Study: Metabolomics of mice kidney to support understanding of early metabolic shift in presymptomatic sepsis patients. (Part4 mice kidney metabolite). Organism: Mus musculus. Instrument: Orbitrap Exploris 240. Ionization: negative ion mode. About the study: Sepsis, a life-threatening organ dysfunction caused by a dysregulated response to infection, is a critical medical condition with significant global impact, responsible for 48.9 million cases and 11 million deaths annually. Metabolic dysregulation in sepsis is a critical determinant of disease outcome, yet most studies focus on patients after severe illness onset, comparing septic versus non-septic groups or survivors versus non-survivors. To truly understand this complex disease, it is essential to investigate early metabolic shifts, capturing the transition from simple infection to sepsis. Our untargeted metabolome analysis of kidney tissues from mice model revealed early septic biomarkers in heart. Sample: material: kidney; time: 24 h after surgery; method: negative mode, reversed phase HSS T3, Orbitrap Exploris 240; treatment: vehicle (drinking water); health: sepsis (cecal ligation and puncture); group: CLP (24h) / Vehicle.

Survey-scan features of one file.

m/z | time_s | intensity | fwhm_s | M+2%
187.109 | 264 | 5.2e5 | 3 | -
244.130 | 264 | 2.5e5 | 3 | -
232.931 | 264 | 1.9e5 | 5 | -
487.081 | 264 | 1.3e5 | 3 | -
376.079 | 264 | 1.1e5 | 2 | -
200.056 | 264 | 8.8e4 | 3 | -
317.044 | 264 | 8.6e4 | 3 | -
116.035 | 264 | 6.8e4 | 3 | -
299.919 | 264 | 6.7e4 | 12 | -
267.099 | 265 | 4.9e5 | 3 | -
324.989 | 265 | 4.8e5 | 4 | -
325.997 | 265 | 3.7e5 | 4 | 10
461.065 | 265 | 3.6e5 | 3 | -
506.063 | 265 | 3.1e5 | 3 | -
460.057 | 265 | 2.7e5 | 3 | -
483.928 | 265 | 2.5e5 | 3 | -
367.000 | 265 | 2.3e5 | 3 | -
331.112 | 265 | 2.3e5 | 3 | -
596.134 | 265 | 2.2e5 | 3 | -
305.939 | 265 | 1.8e5 | 3 | -
191.020 | 265 | 1.7e5 | 3 | -
451.037 | 265 | 1.6e5 | 3 | -
188.941 | 265 | 1.6e5 | 5 | -
632.178 | 265 | 1.3e5 | 3 | -
383.122 | 265 | 1.3e5 | 3 | -
497.110 | 265 | 1.3e5 | 3 | -
229.937 | 265 | 1.1e5 | 4 | -
437.922 | 265 | 9.1e4 | 3 | -
157.931 | 265 | 9.0e4 | 4 | -
358.047 | 265 | 9.0e4 | 3 | -
334.005 | 265 | 8.8e4 | 3 | -
175.942 | 265 | 8.7e4 | 5 | -
185.947 | 265 | 8.3e4 | 5 | -
143.952 | 265 | 8.2e4 | 5 | -
331.162 | 265 | 7.6e4 | 4 | -
302.136 | 266 | 1.8e5 | 3 | -
315.968 | 266 | 1.5e5 | 3 | 35
582.280 | 266 | 1.3e5 | 2 | -
307.936 | 266 | 1.0e5 | 3 | -
370.994 | 266 | 8.7e4 | 5 | -
336.168 | 266 | 5.1e5 | 3 | -
381.189 | 266 | 1.1e5 | 3 | -
314.960 | 266 | 7.1e4 | 5 | -
349.868 | 266 | 7.0e4 | 14 | -
205.065 | 267 | 3.2e5 | 3 | -
231.099 | 268 | 1.6e5 | 3 | -
136.910 | 268 | 1.2e5 | 7 | -
213.088 | 268 | 1.0e5 | 3 | -
126.881 | 268 | 1.0e5 | 8 | -
170.871 | 268 | 9.6e4 | 8 | -
128.878 | 268 | 7.6e4 | 8 | -
219.081 | 268 | 3.7e5 | 3 | -
267.146 | 268 | 3.2e5 | 3 | -
308.162 | 268 | 2.9e5 | 4 | -
306.008 | 268 | 1.3e5 | 3 | -
653.317 | 268 | 1.3e5 | 3 | -
343.210 | 268 | 1.3e5 | 3 | -
229.874 | 268 | 1.2e5 | 6 | -
316.036 | 268 | 1.2e5 | 3 | -
239.903 | 268 | 1.1e5 | 5 | -
180.900 | 268 | 1.1e5 | 6 | -
318.131 | 268 | 1.0e5 | 2 | -
173.093 | 268 | 9.9e4 | 3 | -
353.974 | 268 | 9.6e4 | 3 | -
364.003 | 268 | 8.3e4 | 3 | -
343.946 | 268 | 7.9e4 | 3 | -
217.866 | 269 | 4.6e5 | 4 | -
127.870 | 269 | 3.9e5 | 4 | -
227.894 | 269 | 3.8e5 | 4 | -
100.934 | 269 | 2.7e5 | 4 | -
207.837 | 269 | 2.3e5 | 4 | -
197.902 | 269 | 2.1e5 | 4 | -
205.840 | 269 | 2.0e5 | 4 | -
219.845 | 269 | 1.5e5 | 5 | -
123.902 | 269 | 9.5e4 | 4 | -
163.847 | 269 | 9.1e4 | 4 | -
221.842 | 269 | 8.9e4 | 10 | -
161.850 | 269 | 8.6e4 | 4 | -
197.808 | 269 | 8.3e4 | 4 | -
219.863 | 269 | 8.0e4 | 4 | -
248.904 | 269 | 7.8e4 | 4 | -
199.899 | 269 | 7.6e4 | 4 | -
293.885 | 269 | 7.6e4 | 3 | -
238.875 | 269 | 7.0e4 | 4 | -
303.913 | 269 | 6.9e4 | 4 | -
511.792 | 270 | 9.5e4 | 5 | -
258.182 | 270 | 6.7e4 | 3 | -
354.178 | 270 | 2.1e5 | 3 | -
305.921 | 270 | 1.5e5 | 4 | -
252.908 | 270 | 6.8e4 | 3 | -
214.077 | 271 | 4.1e5 | 3 | 31
193.944 | 271 | 4.1e5 | 4 | -
185.963 | 271 | 4.0e5 | 3 | -
203.973 | 271 | 3.3e5 | 4 | -
219.009 | 271 | 2.5e5 | 4 | -
132.868 | 271 | 2.4e5 | 8 | -
250.911 | 271 | 2.3e5 | 4 | -
202.965 | 271 | 2.2e5 | 3 | -
231.899 | 271 | 2.1e5 | 4 | -
134.865 | 271 | 1.9e5 | 4 | -
260.940 | 271 | 1.9e5 | 5 | -
315.950 | 271 | 1.7e5 | 4 | -
155.874 | 271 | 1.4e5 | 8 | -
287.916 | 271 | 1.4e5 | 3 | -
277.086 | 271 | 1.3e5 | 3 | -
195.941 | 271 | 1.3e5 | 4 | -
231.045 | 271 | 1.3e5 | 3 | -
405.929 | 271 | 1.3e5 | 3 | -
235.938 | 271 | 1.3e5 | 3 | -
360.895 | 271 | 1.1e5 | 3 | -
225.909 | 271 | 1.1e5 | 4 | -
348.895 | 271 | 1.1e5 | 3 | -
158.975 | 271 | 1.1e5 | 3 | -
245.967 | 271 | 1.0e5 | 4 | -
157.872 | 271 | 9.2e4 | 8 | -
462.963 | 271 | 9.2e4 | 3 | -
254.924 | 271 | 8.6e4 | 3 | -
264.953 | 271 | 8.5e4 | 3 | -
258.004 | 271 | 7.3e4 | 3 | -
271.999 | 271 | 7.1e4 | 3 | -
136.863 | 271 | 7.1e4 | 9 | -
192.936 | 272 | 2.7e5 | 3 | -
247.094 | 272 | 8.4e4 | 3 | -
194.933 | 272 | 8.3e4 | 3 | -
191.014 | 272 | 7.0e4 | 4 | -
429.247 | 273 | 5.2e5 | 3 | -
353.990 | 273 | 1.5e5 | 2 | -
343.962 | 273 | 1.3e5 | 3 | -
296.956 | 274 | 2.7e5 | 3 | -
152.023 | 274 | 1.4e5 | 3 | -
250.951 | 274 | 1.2e5 | 3 | -
337.960 | 274 | 8.8e4 | 3 | -
574.309 | 274 | 8.6e4 | 2 | -
276.899 | 274 | 8.4e4 | 3 | -
313.959 | 274 | 2.0e5 | 3 | -
239.903 | 274 | 1.2e5 | 11 | -
286.928 | 274 | 8.3e4 | 4 | -
303.930 | 274 | 7.3e4 | 3 | -
257.914 | 274 | 7.2e4 | 11 | -
250.922 | 275 | 8.8e4 | 5 | -
759.439 | 276 | 3.5e5 | 3 | -
356.000 | 276 | 1.7e5 | 3 | -
295.094 | 276 | 1.6e5 | 3 | -
308.125 | 276 | 1.3e5 | 3 | -
366.028 | 276 | 1.1e5 | 3 | -
376.057 | 276 | 9.8e4 | 3 | -
345.214 | 276 | 8.4e4 | 3 | -
281.114 | 276 | 3.0e5 | 3 | -
551.295 | 276 | 2.4e5 | 3 | -
187.109 | 276 | 1.2e5 | 3 | -
302.045 | 276 | 1.1e5 | 3 | -
357.997 | 276 | 9.7e4 | 3 | -
407.052 | 277 | 2.9e5 | 3 | -
342.987 | 277 | 1.8e5 | 3 | -
200.056 | 277 | 1.8e5 | 3 | -
405.901 | 277 | 1.7e5 | 3 | 44
403.904 | 277 | 1.7e5 | 3 | -
359.031 | 277 | 1.6e5 | 3 | -
371.921 | 277 | 1.0e5 | 3 | -
403.099 | 277 | 7.7e4 | 5 | -
383.990 | 277 | 7.6e4 | 3 | -
129.019 | 277 | 7.6e4 | 3 | -
390.933 | 277 | 7.4e4 | 3 | -
385.989 | 277 | 7.2e4 | 3 | -
347.110 | 278 | 1.2e5 | 3 | -
400.021 | 278 | 6.8e4 | 3 | -
364.003 | 278 | 6.8e4 | 3 | -
405.163 | 279 | 1.2e5 | 3 | -
371.082 | 280 | 1.9e5 | 3 | -
344.031 | 280 | 1.7e5 | 3 | -
369.979 | 280 | 1.5e5 | 3 | -
276.102 | 280 | 1.4e5 | 3 | -
345.039 | 280 | 1.2e5 | 3 | -
334.003 | 280 | 1.2e5 | 3 | -
371.976 | 280 | 9.1e4 | 3 | -
257.089 | 280 | 8.7e4 | 3 | -
293.066 | 280 | 8.4e4 | 3 | -
259.093 | 280 | 1.8e5 | 2 | -
361.173 | 280 | 1.4e5 | 3 | -
192.034 | 280 | 1.3e5 | 3 | -
622.380 | 280 | 9.5e4 | 3 | -
302.136 | 280 | 9.3e4 | 3 | -
435.985 | 280 | 7.5e4 | 2 | -
286.888 | 280 | 7.3e4 | 3 | -
403.068 | 281 | 1.8e5 | 3 | -
159.030 | 281 | 1.4e5 | 5 | -
383.011 | 281 | 1.2e5 | 3 | -
393.039 | 281 | 1.1e5 | 3 | -
358.071 | 281 | 8.8e4 | 3 | -
385.008 | 281 | 8.2e4 | 3 | -
187.072 | 282 | 8.0e4 | 5 | -
125.873 | 282 | 5.2e5 | 3 | -
227.894 | 282 | 2.7e5 | 7 | -
197.902 | 282 | 1.6e5 | 7 | -
229.874 | 282 | 1.5e5 | 11 | -
123.902 | 282 | 7.2e4 | 7 | -
217.866 | 283 | 3.6e5 | 3 | -
127.870 | 283 | 3.2e5 | 7 | -
207.837 | 283 | 2.0e5 | 3 | -
205.840 | 283 | 1.7e5 | 3 | -
793.433 | 283 | 1.1e5 | 3 | -
163.847 | 283 | 8.0e4 | 3 | -
404.205 | 283 | 7.2e4 | 3 | -
101.024 | 284 | 2.6e5 | 3 | -
243.968 | 284 | 2.0e5 | 4 | -
285.910 | 285 | 4.8e5 | 4 | -
251.931 | 285 | 4.0e5 | 4 | -
250.942 | 285 | 3.8e5 | 3 | -
259.962 | 285 | 3.6e5 | 5 | -
201.088 | 285 | 3.3e5 | 3 | -
132.868 | 285 | 3.0e5 | 27 | -
376.010 | 285 | 3.0e5 | 3 | -
287.907 | 285 | 2.9e5 | 4 | -
134.865 | 285 | 2.4e5 | 27 | -
260.971 | 285 | 2.1e5 | 3 | -
275.038 | 285 | 1.9e5 | 3 | -
187.042 | 285 | 1.5e5 | 4 | -
255.968 | 285 | 1.3e5 | 3 | -
252.939 | 285 | 1.3e5 | 2 | -
359.157 | 285 | 1.1e5 | 3 | -
247.938 | 285 | 9.6e4 | 3 | -
339.838 | 285 | 7.8e4 | 56 | -
418.901 | 285 | 7.4e4 | 3 | -
249.091 | 285 | 2.4e5 | 3 | -
446.099 | 285 | 2.0e5 | 2 | -
372.225 | 285 | 1.1e5 | 3 | -
408.202 | 285 | 8.9e4 | 3 | -
418.231 | 285 | 8.9e4 | 3 | -
194.943 | 285 | 8.3e4 | 3 | -
340.199 | 285 | 7.3e4 | 3 | -
187.109 | 286 | 3.5e5 | 3 | -
366.029 | 286 | 3.0e5 | 3 | -
376.057 | 286 | 2.3e5 | 3 | -
316.151 | 286 | 1.3e5 | 3 | -
331.060 | 286 | 1.0e5 | 3 | -
368.025 | 286 | 9.7e4 | 2 | -
373.173 | 286 | 9.7e4 | 3 | -
333.060 | 286 | 7.7e4 | 3 | -
332.146 | 286 | 7.2e4 | 3 | -
160.842 | 287 | 5.0e5 | 13 | 97
164.836 | 287 | 1.5e5 | 14 | -
183.848 | 287 | 1.4e5 | 5 | -
192.034 | 287 | 1.0e5 | 3 | -
302.135 | 287 | 8.1e4 | 4 | -
301.131 | 288 | 2.2e5 | 4 | -
231.099 | 288 | 2.2e5 | 4 | -
257.819 | 288 | 1.1e5 | 14 | -
195.811 | 288 | 9.6e4 | 14 | -
255.822 | 288 | 9.5e4 | 15 | -
320.065 | 289 | 3.5e5 | 3 | -
194.049 | 289 | 2.5e5 | 3 | -
673.317 | 289 | 1.9e5 | 3 | -
274.141 | 289 | 1.4e5 | 4 | -
174.077 | 289 | 1.3e5 | 4 | -
461.910 | 289 | 8.5e4 | 3 | -
262.965 | 289 | 8.4e4 | 4 | -
346.162 | 289 | 7.6e4 | 3 | -
396.189 | 289 | 6.9e4 | 3 | -
127.870 | 290 | 5.0e5 | 10 | -
207.931 | 290 | 3.8e5 | 17 | -
100.934 | 290 | 3.3e5 | 8 | -
207.837 | 290 | 2.9e5 | 9 | -
205.840 | 290 | 2.8e5 | 10 | -
197.902 | 290 | 2.4e5 | 14 | -
129.936 | 290 | 2.1e5 | 10 | -
219.845 | 290 | 2.0e5 | 15 | -
286.189 | 290 | 1.9e5 | 4 | -
101.941 | 290 | 1.5e5 | 16 | -
161.850 | 290 | 1.2e5 | 9 | -
163.941 | 290 | 1.2e5 | 15 | -
163.847 | 290 | 1.1e5 | 9 | -
123.902 | 290 | 1.0e5 | 15 | -
173.926 | 290 | 9.6e4 | 8 | -
170.833 | 290 | 9.5e4 | 19 | -
219.863 | 290 | 9.2e4 | 9 | -
465.787 | 290 | 8.9e4 | 15 | -
238.875 | 290 | 8.8e4 | 9 | -
144.923 | 290 | 8.4e4 | 9 | -
129.867 | 290 | 8.3e4 | 9 | -
209.834 | 290 | 8.2e4 | 13 | -
223.902 | 290 | 8.2e4 | 9 | -
248.904 | 290 | 7.8e4 | 9 | -
293.885 | 290 | 7.5e4 | 8 | -
187.874 | 290 | 7.3e4 | 13 | -
199.899 | 290 | 7.2e4 | 15 | -
133.907 | 290 | 7.0e4 | 15 | -
221.947 | 291 | 2.2e5 | 17 | -
274.130 | 291 | 1.4e5 | 3 | -
221.842 | 291 | 1.3e5 | 15 | -
211.918 | 291 | 1.3e5 | 15 | -
197.808 | 291 | 1.2e5 | 15 | -
250.039 | 291 | 1.1e5 | 4 | -
382.173 | 291 | 9.3e4 | 3 | -
511.793 | 291 | 9.2e4 | 15 | -
179.936 | 291 | 8.3e4 | 17 | -
402.236 | 291 | 8.2e4 | 3 | -
131.035 | 291 | 7.2e4 | 2 | -
303.913 | 291 | 6.7e4 | 9 | -
309.109 | 292 | 1.8e5 | 4 | -
386.204 | 292 | 7.7e4 | 2 | -
239.903 | 292 | 1.5e5 | 18 | -
357.251 | 292 | 1.4e5 | 3 | -
307.856 | 292 | 1.0e5 | 17 | -
461.227 | 293 | 5.1e5 | 3 | -
277.086 | 293 | 1.1e5 | 3 | -
258.146 | 293 | 9.2e4 | 3 | -
134.988 | 293 | 7.5e4 | 19 | -
205.072 | 294 | 1.5e5 | 3 | -
376.066 | 294 | 8.6e4 | 3 | -
85.030 | 294 | 7.5e4 | 3 | -
257.914 | 294 | 6.9e4 | 17 | -
302.172 | 294 | 8.2e4 | 3 | -
315.168 | 294 | 7.9e4 | 3 | -
433.188 | 295 | 4.3e5 | 3 | -
333.963 | 296 | 1.6e5 | 3 | -
323.934 | 296 | 1.5e5 | 3 | -
274.141 | 296 | 9.5e4 | 3 | -
357.225 | 296 | 8.2e4 | 3 | -
162.042 | 296 | 8.1e4 | 3 | -
313.905 | 296 | 7.9e4 | 3 | -
358.047 | 296 | 7.7e4 | 3 | -
163.026 | 296 | 7.1e4 | 3 | -
273.073 | 296 | 3.6e5 | 3 | -
155.874 | 296 | 1.7e5 | 27 | -
389.906 | 296 | 1.4e5 | 3 | -
387.909 | 296 | 1.3e5 | 3 | -
290.063 | 296 | 1.1e5 | 3 | -
343.036 | 296 | 1.0e5 | 3 | -
119.036 | 296 | 9.7e4 | 3 | -
99.045 | 296 | 8.8e4 | 3 | -
391.057 | 296 | 7.5e4 | 3 | -
374.938 | 296 | 6.6e4 | 3 | -
251.104 | 297 | 2.3e5 | 3 | -
455.262 | 297 | 9.0e4 | 2 | -
518.248 | 298 | 2.2e5 | 3 | -
235.954 | 298 | 2.1e5 | 3 | -
128.878 | 298 | 1.1e5 | 17 | -
147.066 | 298 | 9.7e4 | 5 | -
302.136 | 298 | 8.6e4 | 3 | -
219.077 | 298 | 8.6e4 | 3 | -
387.188 | 298 | 7.4e4 | 3 | -
189.858 | 298 | 6.6e4 | 25 | -
229.874 | 298 | 2.2e5 | 16 | -
180.900 | 298 | 1.7e5 | 17 | -
126.881 | 298 | 1.7e5 | 17 | -
136.910 | 298 | 1.6e5 | 17 | -
336.859 | 298 | 1.6e5 | 17 | 36
170.871 | 298 | 1.4e5 | 17 | -
172.868 | 298 | 9.9e4 | 17 | -
185.845 | 298 | 9.6e4 | 18 | -
420.225 | 298 | 9.6e4 | 3 | -
231.871 | 298 | 7.9e4 | 16 | -
766.386 | 299 | 3.5e5 | 3 | -
206.086 | 299 | 7.7e4 | 3 | -
383.114 | 300 | 2.1e5 | 2 | -
361.952 | 300 | 1.8e5 | 2 | -
382.010 | 300 | 1.7e5 | 3 | -
476.093 | 300 | 1.5e5 | 3 | -
850.947 | 300 | 7.4e4 | 3 | -
327.986 | 300 | 4.9e5 | 3 | -
338.015 | 300 | 3.6e5 | 3 | -
391.183 | 300 | 1.8e5 | 3 | -
290.013 | 300 | 1.6e5 | 3 | -
414.034 | 300 | 9.4e4 | 3 | -
288.157 | 301 | 2.6e5 | 3 | -
300.041 | 301 | 2.3e5 | 3 | -
301.050 | 301 | 1.7e5 | 3 | -
386.113 | 301 | 1.4e5 | 3 | -
317.093 | 301 | 9.3e4 | 3 | -
245.096 | 302 | 2.1e5 | 3 | -
430.194 | 302 | 1.2e5 | 3 | -
318.167 | 302 | 9.8e4 | 5 | -
205.072 | 302 | 2.0e5 | 3 | -
348.018 | 302 | 1.2e5 | 3 | -
385.257 | 302 | 1.0e5 | 3 | -
358.047 | 302 | 9.8e4 | 2 | -
268.051 | 302 | 9.7e4 | 3 | -
554.270 | 302 | 9.2e4 | 3 | -
359.055 | 302 | 7.5e4 | 3 | -
357.251 | 302 | 7.1e4 | 7 | -
803.235 | 303 | 4.4e5 | 2 | -
413.004 | 303 | 4.2e5 | 4 | 24
411.996 | 303 | 3.3e5 | 5 | -
589.073 | 303 | 2.7e5 | 3 | -
557.136 | 303 | 1.8e5 | 3 | -
635.079 | 303 | 1.4e5 | 3 | -
205.035 | 303 | 1.4e5 | 3 | -
588.066 | 303 | 1.3e5 | 3 | -
469.205 | 303 | 9.0e4 | 3 | -
383.043 | 303 | 7.6e4 | 3 | -
571.131 | 304 | 3.2e5 | 3 | -
431.063 | 304 | 2.3e5 | 4 | -
135.032 | 304 | 2.1e5 | 3 | -
649.147 | 304 | 1.6e5 | 3 | -
326.057 | 304 | 1.4e5 | 3 | -
145.051 | 304 | 1.4e5 | 3 | -
335.061 | 304 | 1.4e5 | 4 | -
224.060 | 304 | 1.4e5 | 3 | -
366.998 | 304 | 1.2e5 | 3 | -
191.020 | 304 | 1.2e5 | 3 | -
